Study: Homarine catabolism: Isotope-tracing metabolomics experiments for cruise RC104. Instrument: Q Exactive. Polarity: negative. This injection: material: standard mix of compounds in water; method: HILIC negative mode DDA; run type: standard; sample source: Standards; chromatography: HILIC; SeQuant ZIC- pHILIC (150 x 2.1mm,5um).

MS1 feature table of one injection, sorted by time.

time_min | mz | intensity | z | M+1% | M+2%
14.32 | 267.902 | 1.3e4 | - | - | -
14.35 | 141.000 | 6.1e4 | - | - | -
14.35 | 212.017 | 3.4e4 | - | - | -
14.35 | 129.091 | 2.1e4 | - | - | -
14.35 | 212.025 | 1.5e4 | - | - | -
14.35 | 164.082 | 1.4e4 | - | - | -
14.35 | 182.955 | 1.0e4 | - | - | -
14.37 | 284.267 | 1.6e4 | - | - | -
14.37 | 216.930 | 1.1e4 | - | - | -
14.41 | 131.035 | 6.8e4 | - | - | -
14.41 | 61.018 | 5.1e4 | - | - | -
14.41 | 123.019 | 1.8e4 | - | - | -
14.41 | 315.883 | 1.6e4 | - | - | -
14.41 | 275.410 | 1.4e4 | - | - | -
14.41 | 114.901 | 1.1e4 | - | - | -
14.43 | 274.922 | 1.9e4 | - | - | -
14.43 | 216.088 | 1.5e4 | - | - | -
14.43 | 105.988 | 1.1e4 | - | - | -
14.46 | 118.003 | 1.4e4 | - | - | -
14.46 | 266.410 | 1.3e4 | - | - | -
14.46 | 372.871 | 1.1e4 | - | - | -
14.46 | 249.911 | 1.1e4 | - | - | -
14.47 | 190.918 | 4.4e4 | - | - | -
14.47 | 246.912 | 1.5e4 | - | - | -
14.50 | 188.954 | 6.7e4 | - | - | -
14.50 | 199.938 | 1.3e4 | - | - | -
14.50 | 88.003 | 1.1e4 | - | - | -
14.50 | 187.930 | 1.1e4 | - | - | -
14.52 | 211.280 | 3.8e4 | - | - | -
14.52 | 114.018 | 2.5e4 | - | - | -
14.52 | 241.895 | 1.5e4 | - | - | -
14.52 | 115.050 | 1.5e4 | - | - | -
14.52 | 151.061 | 1.1e4 | - | - | -
14.54 | 202.073 | 1.8e4 | - | - | -
14.57 | 134.972 | 1.2e4 | - | - | -
14.59 | 194.930 | 2.6e4 | - | - | -
14.59 | 174.965 | 1.4e4 | - | - | -
14.59 | 121.003 | 1.0e4 | - | - | -
14.61 | 138.936 | 2.0e4 | - | - | -
14.63 | 98.023 | 5.3e4 | - | - | -
14.63 | 131.035 | 4.9e4 | - | - | -
14.63 | 61.115 | 1.6e4 | - | - | -
14.63 | 127.050 | 1.5e4 | - | - | -
14.63 | 158.046 | 1.1e4 | - | - | -
14.63 | 119.060 | 1.0e4 | - | - | -
14.65 | 171.019 | 1.3e4 | - | - | -
14.67 | 234.923 | 2.9e4 | - | - | -
14.67 | 280.885 | 1.6e4 | - | - | -
14.67 | 308.891 | 1.6e4 | - | - | -
14.67 | 254.918 | 1.4e4 | - | - | -
14.69 | 211.280 | 4.0e4 | - | - | -
14.69 | 268.898 | 3.2e4 | - | - | -
14.69 | 172.969 | 2.1e4 | - | - | -
14.69 | 226.885 | 1.9e4 | - | - | -
14.69 | 203.055 | 1.8e4 | - | - | -
14.69 | 184.007 | 1.8e4 | - | - | -
14.69 | 276.880 | 1.6e4 | - | - | -
14.69 | 61.004 | 1.5e4 | - | - | -
14.69 | 256.877 | 1.1e4 | - | - | -
14.71 | 176.932 | 6.7e4 | - | - | -
14.71 | 210.907 | 4.8e4 | - | - | -
14.71 | 195.931 | 1.7e4 | - | - | -
14.71 | 238.878 | 1.5e4 | - | - | -
14.73 | 99.924 | 4.0e4 | - | - | -
14.73 | 63.991 | 1.8e4 | - | - | -
14.73 | 80.916 | 1.3e4 | - | - | -
14.75 | 87.007 | 3.5e4 | - | - | -
14.75 | 252.921 | 2.5e4 | - | - | -
14.75 | 214.930 | 1.0e4 | - | - | -
14.77 | 141.000 | 6.6e4 | - | - | -
14.77 | 194.930 | 5.6e4 | - | - | -
14.77 | 97.958 | 2.5e4 | - | - | -
14.77 | 156.938 | 2.5e4 | - | - | -
14.77 | 211.912 | 2.3e4 | - | - | -
14.77 | 158.934 | 2.3e4 | - | - | -
14.77 | 206.954 | 2.2e4 | - | - | -
14.77 | 200.093 | 1.6e4 | - | - | -
14.77 | 221.154 | 1.2e4 | - | - | -
14.77 | 174.077 | 1.2e4 | - | - | -
14.80 | 61.017 | 5.5e4 | - | - | -
14.80 | 192.909 | 3.3e4 | - | - | -
14.80 | 212.132 | 3.3e4 | - | - | -
14.80 | 216.896 | 2.4e4 | - | - | -
14.80 | 61.026 | 1.8e4 | - | - | -
14.80 | 232.874 | 1.1e4 | - | - | -
14.82 | 118.040 | 7.3e4 | - | - | -
14.82 | 131.035 | 7.2e4 | - | - | -
14.82 | 128.967 | 4.9e4 | - | - | -
14.82 | 196.928 | 1.8e4 | - | - | -
14.82 | 242.904 | 1.4e4 | - | - | -
14.82 | 228.088 | 1.3e4 | - | - | -
14.82 | 225.089 | 1.3e4 | - | - | -
14.82 | 222.932 | 1.3e4 | - | - | -
14.82 | 107.037 | 1.2e4 | - | - | -
14.82 | 61.020 | 1.2e4 | - | - | -
14.82 | 164.082 | 1.2e4 | - | - | -
14.82 | 117.044 | 1.1e4 | - | - | -
14.86 | 212.018 | 3.4e4 | - | - | -
14.86 | 121.028 | 2.4e4 | - | - | -
14.88 | 61.027 | 1.2e4 | - | - | -
14.88 | 202.936 | 1.1e4 | - | - | -
14.88 | 156.056 | 1.1e4 | - | - | -
14.90 | 98.966 | 2.0e4 | - | - | -
14.93 | 211.280 | 4.3e4 | - | - | -
14.97 | 128.010 | 1.8e4 | - | - | -
14.99 | 138.066 | 3.9e4 | - | - | -
14.99 | 104.024 | 1.9e4 | - | - | -
14.99 | 108.038 | 1.8e4 | - | - | -
14.99 | 199.956 | 1.3e4 | - | - | -
14.99 | 284.942 | 1.2e4 | - | - | -
14.99 | 116.070 | 1.1e4 | - | - | -
14.99 | 116.034 | 1.1e4 | - | - | -
15.01 | 194.978 | 1.8e4 | - | - | -
15.01 | 112.998 | 1.4e4 | - | - | -
15.01 | 186.958 | 1.3e4 | - | - | -
15.01 | 153.983 | 1.2e4 | - | - | -
15.01 | 95.975 | 1.2e4 | - | - | -
15.01 | 200.953 | 1.1e4 | - | - | -
15.03 | 131.035 | 7.6e4 | - | - | -
15.03 | 157.051 | 6.4e4 | - | - | -
15.03 | 186.078 | 5.3e4 | - | - | -
15.03 | 93.008 | 4.6e4 | - | - | -
15.03 | 66.008 | 4.2e4 | - | - | -
15.03 | 160.051 | 4.1e4 | - | - | -
15.03 | 216.088 | 2.7e4 | - | - | -
15.03 | 190.073 | 2.4e4 | - | - | -
15.03 | 187.062 | 2.4e4 | - | - | -
15.03 | 110.043 | 2.1e4 | - | - | -
15.03 | 84.019 | 2.0e4 | - | - | -
15.03 | 184.062 | 1.6e4 | - | - | -
15.03 | 117.019 | 1.6e4 | - | - | -
15.03 | 158.046 | 1.4e4 | - | - | -
15.03 | 174.066 | 1.3e4 | - | - | -
15.05 | 283.880 | 1.6e4 | - | - | -
15.07 | 293.176 | 2.1e4 | - | - | -
15.07 | 128.010 | 1.5e4 | - | - | -
15.10 | 207.952 | 3.5e4 | - | - | -
15.10 | 258.944 | 1.7e4 | - | - | -
15.10 | 80.915 | 1.4e4 | - | - | -
15.10 | 201.077 | 1.4e4 | - | - | -
15.10 | 185.082 | 1.1e4 | - | - | -
15.12 | 221.154 | 1.5e4 | - | - | -
15.14 | 61.115 | 2.3e4 | - | - | -
15.14 | 118.003 | 1.5e4 | - | - | -
15.14 | 193.972 | 1.3e4 | - | - | -
15.14 | 61.020 | 1.3e4 | - | - | -
15.16 | 131.035 | 4.7e4 | - | - | -
15.16 | 192.972 | 4.3e4 | - | - | -
15.16 | 253.902 | 2.0e4 | - | - | -
15.16 | 274.909 | 1.6e4 | - | - | -
15.16 | 284.267 | 1.5e4 | - | - | -
15.16 | 192.975 | 1.3e4 | - | - | -
15.16 | 306.900 | 1.2e4 | - | - | -
15.16 | 265.910 | 1.2e4 | - | - | -
15.18 | 295.887 | 1.3e4 | - | - | -
15.21 | 191.975 | 4.1e4 | - | - | -
15.21 | 280.905 | 3.7e4 | - | - | -
15.21 | 282.898 | 2.0e4 | - | - | -
15.23 | 324.883 | 1.8e4 | - | - | -
15.23 | 160.948 | 1.4e4 | - | - | -
15.23 | 316.901 | 1.2e4 | - | - | -
15.23 | 137.046 | 1.1e4 | - | - | -
15.25 | 105.988 | 1.2e4 | - | - | -
15.25 | 216.930 | 1.1e4 | - | - | -
15.28 | 273.925 | 1.9e4 | - | - | -
15.28 | 254.913 | 1.5e4 | - | - | -
15.30 | 121.028 | 3.5e4 | - | - | -
15.30 | 264.943 | 1.7e4 | - | - | -
15.30 | 105.945 | 1.1e4 | - | - | -
15.30 | 121.003 | 1.1e4 | - | - | -
15.32 | 212.018 | 3.1e4 | - | - | -
15.32 | 232.924 | 1.4e4 | - | - | -
15.32 | 224.927 | 1.4e4 | - | - | -
15.32 | 211.067 | 1.3e4 | - | - | -
15.32 | 284.942 | 1.2e4 | - | - | -
15.34 | 141.000 | 6.5e4 | - | - | -
15.34 | 211.280 | 4.4e4 | - | - | -
15.34 | 61.003 | 1.9e4 | - | - | -
15.34 | 107.037 | 1.8e4 | - | - | -
15.34 | 193.072 | 1.8e4 | - | - | -
15.34 | 165.018 | 1.6e4 | - | - | -
15.34 | 115.014 | 1.4e4 | - | - | -
15.34 | 200.093 | 1.1e4 | - | - | -
15.34 | 92.032 | 1.1e4 | - | - | -
15.36 | 133.051 | 6.0e4 | - | - | -
15.36 | 272.924 | 5.9e4 | - | - | -
15.36 | 190.073 | 2.6e4 | - | - | -
15.36 | 227.201 | 1.1e4 | - | - | -
15.36 | 158.071 | 1.1e4 | - | - | -
15.38 | 61.017 | 6.8e4 | - | - | -
15.38 | 175.062 | 4.2e4 | - | - | -
15.38 | 230.967 | 2.3e4 | - | - | -
15.38 | 322.918 | 2.0e4 | - | - | -
15.38 | 135.066 | 1.9e4 | - | - | -
15.38 | 275.891 | 1.6e4 | - | - | -
15.38 | 172.916 | 1.3e4 | - | - | -
15.38 | 158.046 | 1.3e4 | - | - | -
15.38 | 183.067 | 1.2e4 | - | - | -
15.40 | 131.035 | 7.4e4 | - | - | -
15.40 | 107.043 | 6.9e4 | - | - | -
15.40 | 95.024 | 6.8e4 | - | - | -
15.40 | 130.040 | 6.7e4 | - | - | -
15.40 | 150.066 | 6.5e4 | - | - | -
15.40 | 68.013 | 6.4e4 | - | - | -
15.40 | 124.050 | 5.9e4 | - | - | -
15.40 | 111.055 | 5.3e4 | - | - | -
15.40 | 171.067 | 5.2e4 | - | - | -
15.40 | 138.066 | 5.1e4 | - | - | -
15.40 | 147.067 | 4.9e4 | - | - | -
15.40 | 121.039 | 4.4e4 | - | - | -
15.40 | 154.061 | 4.2e4 | - | - | -
15.40 | 125.034 | 4.0e4 | - | - | -
15.40 | 93.008 | 3.9e4 | - | - | -
15.40 | 162.066 | 3.6e4 | - | - | -
15.40 | 108.019 | 3.5e4 | - | - | -
15.40 | 161.046 | 2.6e4 | - | - | -
15.40 | 116.024 | 2.6e4 | - | - | -
15.40 | 172.062 | 2.5e4 | - | - | -
15.40 | 134.071 | 2.4e4 | - | - | -
15.40 | 166.061 | 2.3e4 | - | - | -
15.40 | 138.030 | 2.2e4 | - | - | -
15.40 | 120.019 | 2.2e4 | - | - | -
15.40 | 140.045 | 2.1e4 | - | - | -
15.40 | 135.030 | 2.0e4 | - | - | -
15.40 | 198.078 | 2.0e4 | - | - | -
15.40 | 150.030 | 1.9e4 | - | - | -
15.40 | 104.024 | 1.5e4 | - | - | -
15.40 | 228.088 | 1.5e4 | - | - | -
15.40 | 151.050 | 1.3e4 | - | - | -
15.40 | 135.019 | 1.2e4 | - | - | -
15.40 | 174.066 | 1.2e4 | - | - | -
15.40 | 93.044 | 1.1e4 | - | - | -
15.40 | 188.057 | 1.0e4 | - | - | -
15.43 | 159.067 | 4.8e4 | - | - | -
15.43 | 90.008 | 3.6e4 | - | - | -
15.43 | 111.019 | 3.1e4 | - | - | -
15.43 | 165.077 | 2.3e4 | - | - | -
15.43 | 161.082 | 2.0e4 | - | - | -
15.43 | 69.008 | 2.0e4 | - | - | -
15.43 | 119.060 | 1.9e4 | - | - | -
15.43 | 257.947 | 1.6e4 | - | - | -
15.43 | 162.078 | 1.5e4 | - | - | -
15.43 | 122.071 | 1.4e4 | - | - | -
15.43 | 156.056 | 1.4e4 | - | - | -
15.43 | 174.078 | 1.2e4 | - | - | -
15.43 | 225.089 | 1.2e4 | - | - | -
15.45 | 212.988 | 3.8e4 | - | - | -
15.45 | 245.914 | 2.8e4 | - | - | -
15.45 | 210.973 | 1.5e4 | - | - | -
15.45 | 61.005 | 1.2e4 | - | - | -
15.47 | 61.002 | 1.7e4 | - | - | -
15.47 | 172.006 | 1.2e4 | - | - | -
15.47 | 230.999 | 1.1e4 | - | - | -
15.49 | 184.007 | 1.8e4 | - | - | -
15.49 | 128.034 | 1.2e4 | - | - | -
15.51 | 121.028 | 3.3e4 | - | - | -
15.51 | 150.937 | 1.4e4 | - | - | -
15.51 | 200.953 | 1.4e4 | - | - | -
15.51 | 103.919 | 1.1e4 | - | - | -
15.54 | 212.874 | 2.9e4 | - | - | -
15.54 | 249.912 | 1.2e4 | - | - | -
15.54 | 199.956 | 1.1e4 | - | - | -
15.56 | 173.977 | 2.6e4 | - | - | -
15.56 | 194.930 | 1.1e4 | - | - | -
15.58 | 212.017 | 3.5e4 | - | - | -
15.61 | 61.017 | 7.2e4 | - | - | -
15.61 | 274.909 | 2.0e4 | - | - | -
15.61 | 61.003 | 1.7e4 | - | - | -
15.61 | 69.008 | 1.7e4 | - | - | -
15.61 | 316.901 | 1.3e4 | - | - | -
15.63 | 131.035 | 5.3e4 | - | - | -
15.63 | 144.056 | 3.0e4 | - | - | -
15.63 | 265.910 | 1.9e4 | - | - | -
15.63 | 88.003 | 1.1e4 | - | - | -
15.63 | 183.067 | 1.0e4 | - | - | -
15.65 | 159.067 | 6.0e4 | - | - | -
15.65 | 61.036 | 3.0e4 | - | - | -
15.65 | 220.916 | 1.6e4 | - | - | -
15.65 | 133.059 | 1.4e4 | - | - | -
15.65 | 158.071 | 1.1e4 | - | - | -
15.67 | 135.035 | 1.1e4 | - | - | -
15.71 | 157.011 | 1.3e4 | - | - | -
15.71 | 190.951 | 1.0e4 | - | - | -
15.73 | 241.923 | 1.7e4 | - | - | -
15.73 | 263.912 | 1.4e4 | - | - | -
15.73 | 171.019 | 1.2e4 | - | - | -
15.76 | 182.955 | 1.2e4 | - | - | -
15.76 | 286.888 | 1.0e4 | - | - | -
15.78 | 241.895 | 1.3e4 | - | - | -
15.78 | 211.067 | 1.2e4 | - | - | -
15.78 | 210.974 | 1.0e4 | - | - | -
15.78 | 224.927 | 1.0e4 | - | - | -
15.80 | 114.985 | 1.7e4 | - | - | -
15.82 | 141.000 | 6.4e4 | - | - | -
15.82 | 288.958 | 1.2e4 | - | - | -
15.84 | 117.927 | 2.3e4 | - | - | -
15.84 | 226.951 | 2.0e4 | - | - | -
15.84 | 227.201 | 1.4e4 | - | - | -
15.84 | 284.267 | 1.2e4 | - | - | -
15.84 | 107.037 | 1.2e4 | - | - | -
15.86 | 129.018 | 2.9e4 | - | - | -
15.89 | 61.017 | 4.8e4 | - | - | -
15.89 | 338.896 | 2.0e4 | - | - | -
15.89 | 116.958 | 2.0e4 | - | - | -
15.89 | 292.923 | 1.5e4 | - | - | -
15.89 | 114.933 | 1.1e4 | - | - | -
15.91 | 172.916 | 1.4e4 | - | - | -
15.91 | 92.974 | 1.2e4 | - | - | -
15.92 | 61.017 | 6.5e4 | - | - | -
15.92 | 93.008 | 3.8e4 | - | - | -
15.92 | 232.924 | 1.6e4 | - | - | -
15.92 | 108.038 | 1.5e4 | - | - | -
15.92 | 295.887 | 1.2e4 | - | - | -
15.92 | 103.919 | 1.1e4 | - | - | -
15.92 | 61.009 | 1.1e4 | - | - | -
15.95 | 188.954 | 6.6e4 | - | - | -
15.95 | 211.280 | 4.0e4 | - | - | -
15.95 | 233.906 | 1.9e4 | - | - | -
15.95 | 239.140 | 1.3e4 | - | - | -
15.95 | 88.003 | 1.2e4 | - | - | -
15.97 | 149.046 | 4.9e4 | - | - | -
15.97 | 66.008 | 4.9e4 | - | - | -
15.97 | 208.949 | 4.1e4 | - | - | -
15.97 | 94.028 | 3.2e4 | - | - | -
15.97 | 94.003 | 3.0e4 | - | - | -
15.97 | 84.019 | 2.4e4 | - | - | -
15.97 | 76.987 | 2.4e4 | - | - | -
15.97 | 98.035 | 2.3e4 | - | - | -
15.97 | 109.076 | 2.2e4 | - | - | -
15.97 | 104.024 | 2.1e4 | - | - | -
15.97 | 225.089 | 1.7e4 | - | - | -
15.97 | 193.072 | 1.6e4 | - | - | -
15.97 | 179.057 | 1.4e4 | - | - | -
15.97 | 116.034 | 1.1e4 | - | - | -
15.99 | 191.093 | 1.5e4 | - | - | -
15.99 | 282.898 | 1.1e4 | - | - | -
15.99 | 196.062 | 1.1e4 | - | - | -
16.04 | 131.035 | 6.8e4 | - | - | -
16.04 | 298.903 | 2.3e4 | - | - | -
16.04 | 165.018 | 1.4e4 | - | - | -
16.04 | 185.082 | 1.1e4 | - | - | -
16.04 | 116.071 | 1.0e4 | - | - | -
16.06 | 133.051 | 7.5e4 | - | - | -
16.06 | 203.093 | 1.6e4 | - | - | -
16.06 | 137.046 | 1.2e4 | - | - | -
16.06 | 236.914 | 1.1e4 | - | - | -
16.08 | 102.055 | 4.3e4 | - | - | -
16.08 | 194.960 | 1.6e4 | - | - | -
16.08 | 250.906 | 1.3e4 | - | - | -
16.10 | 216.088 | 2.0e4 | - | - | -
16.10 | 246.929 | 1.7e4 | - | - | -
16.10 | 61.020 | 1.3e4 | - | - | -
16.12 | 262.901 | 1.8e4 | - | - | -
16.12 | 226.951 | 1.2e4 | - | - | -
16.15 | 214.933 | 4.5e4 | - | - | -
16.15 | 212.237 | 3.3e4 | - | - | -
16.16 | 150.958 | 4.2e4 | - | - | -
16.16 | 61.036 | 3.5e4 | - | - | -
16.16 | 211.912 | 2.4e4 | - | - | -
16.16 | 265.910 | 1.6e4 | - | - | -
16.16 | 115.002 | 1.4e4 | - | - | -
16.19 | 93.016 | 2.2e4 | - | - | -
16.19 | 110.023 | 1.8e4 | - | - | -
16.19 | 107.037 | 1.4e4 | - | - | -
16.19 | 132.019 | 1.2e4 | - | - | -
16.21 | 154.061 | 3.7e4 | - | - | -
16.21 | 257.947 | 1.7e4 | - | - | -
16.21 | 147.030 | 1.6e4 | - | - | -
16.21 | 220.916 | 1.5e4 | - | - | -
16.21 | 234.932 | 1.3e4 | - | - | -
16.21 | 135.019 | 1.2e4 | - | - | -
16.23 | 148.112 | 3.8e4 | - | - | -
16.25 | 99.924 | 5.7e4 | - | - | -
16.25 | 211.280 | 4.6e4 | - | - | -
16.25 | 232.956 | 1.4e4 | - | - | -
16.27 | 69.008 | 2.5e4 | - | - | -
16.27 | 160.062 | 1.2e4 | - | - | -
16.29 | 175.062 | 4.8e4 | - | - | -
16.29 | 189.077 | 4.5e4 | - | - | -
16.29 | 160.051 | 3.0e4 | - | - | -
16.29 | 192.972 | 2.8e4 | - | - | -
16.29 | 61.002 | 2.2e4 | - | - | -
16.29 | 156.056 | 2.1e4 | - | - | -
16.29 | 166.956 | 1.5e4 | - | - | -
16.29 | 137.046 | 1.3e4 | - | - | -
16.29 | 61.027 | 1.3e4 | - | - | -
16.29 | 93.044 | 1.3e4 | - | - | -
16.29 | 125.071 | 1.2e4 | - | - | -
16.29 | 61.009 | 1.1e4 | - | - | -
16.31 | 199.170 | 1.7e4 | - | - | -
16.31 | 258.944 | 1.6e4 | - | - | -
16.33 | 91.021 | 5.9e4 | - | - | -
16.33 | 356.894 | 1.8e4 | - | - | -
16.33 | 265.910 | 1.4e4 | - | - | -
16.36 | 239.140 | 1.2e4 | - | - | -
16.36 | 303.876 | 1.0e4 | - | - | -
16.38 | 61.025 | 2.1e4 | - | - | -
16.38 | 184.062 | 1.7e4 | - | - | -
16.38 | 270.066 | 1.2e4 | - | - | -
16.38 | 174.078 | 1.1e4 | - | - | -
